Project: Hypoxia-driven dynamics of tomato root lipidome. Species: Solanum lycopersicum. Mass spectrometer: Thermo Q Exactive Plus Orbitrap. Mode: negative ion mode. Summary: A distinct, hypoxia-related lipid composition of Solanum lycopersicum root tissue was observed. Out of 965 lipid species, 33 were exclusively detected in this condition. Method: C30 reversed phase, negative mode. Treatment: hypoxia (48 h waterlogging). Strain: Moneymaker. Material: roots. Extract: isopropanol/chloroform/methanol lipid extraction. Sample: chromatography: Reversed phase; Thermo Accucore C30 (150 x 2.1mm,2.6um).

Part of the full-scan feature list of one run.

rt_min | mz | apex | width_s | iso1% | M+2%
39.65 | 158.9674 | 5.5e4 | 11 | - | -
39.68 | 115.9235 | 1.7e5 | 58 | - | -
39.71 | 100.9245 | 4.3e5 | 11 | - | -
39.71 | 115.8781 | 1.5e5 | 6 | - | -
39.71 | 116.9236 | 1.3e5 | 29 | - | -
39.71 | 115.9590 | 1.3e5 | 10 | - | -
39.71 | 144.9172 | 9.9e4 | 13 | - | -
39.73 | 144.9162 | 1.1e5 | 60 | - | -
39.73 | 158.9673 | 5.3e4 | 8 | - | -
39.81 | 115.8787 | 1.5e5 | 16 | - | -
39.81 | 144.8656 | 9.5e4 | 16 | - | -
39.81 | 116.8862 | 8.1e4 | 16 | - | -
39.95 | 115.9155 | 1.6e5 | 65 | - | -
39.95 | 101.9399 | 1.4e5 | 99 | - | -
40.00 | 158.9674 | 5.4e4 | 21 | - | -
40.05 | 144.9165 | 1.2e5 | 30 | - | -
40.07 | 130.9277 | 4.4e5 | 18 | - | -
40.07 | 193.9307 | 1.1e5 | 28 | - | -
40.07 | 116.9237 | 1.1e5 | 23 | - | -
40.07 | 158.9675 | 6.1e4 | 15 | - | -
40.07 | 159.0398 | 5.2e4 | 63 | - | -
40.12 | 115.8798 | 1.1e5 | 17 | - | -
40.12 | 127.0388 | 9.6e4 | 25 | - | -
40.12 | 116.9689 | 6.6e4 | 26 | - | -
40.14 | 100.9245 | 4.2e5 | 12 | - | -
40.14 | 115.9154 | 1.5e5 | 31 | - | -
40.17 | 116.8870 | 4.9e4 | 15 | - | -
40.20 | 104.9274 | 5.1e4 | 15 | - | -
40.32 | 130.9276 | 3.7e5 | 7 | - | -
40.34 | 116.9236 | 1.0e5 | 10 | - | -
40.39 | 100.9245 | 3.8e5 | 8 | - | -
40.44 | 130.9277 | 4.2e5 | 9 | - | -
40.47 | 156.9799 | 4.3e5 | 29 | - | -
40.52 | 193.9307 | 1.2e5 | 38 | - | -
40.52 | 115.8797 | 1.2e5 | 14 | - | -
40.52 | 116.8870 | 5.6e4 | 12 | - | -
40.54 | 100.9245 | 4.5e5 | 8 | - | -
40.54 | 112.9888 | 5.3e4 | 15 | - | -
40.57 | 130.9277 | 3.6e5 | 6 | - | -
40.59 | 158.9674 | 5.7e4 | 32 | - | -
40.67 | 115.8783 | 1.4e5 | 12 | - | -
40.69 | 158.9811 | 5.3e4 | 19 | - | -
40.76 | 115.9607 | 1.3e5 | 16 | - | -
40.86 | 158.9818 | 5.0e4 | 12 | - | -
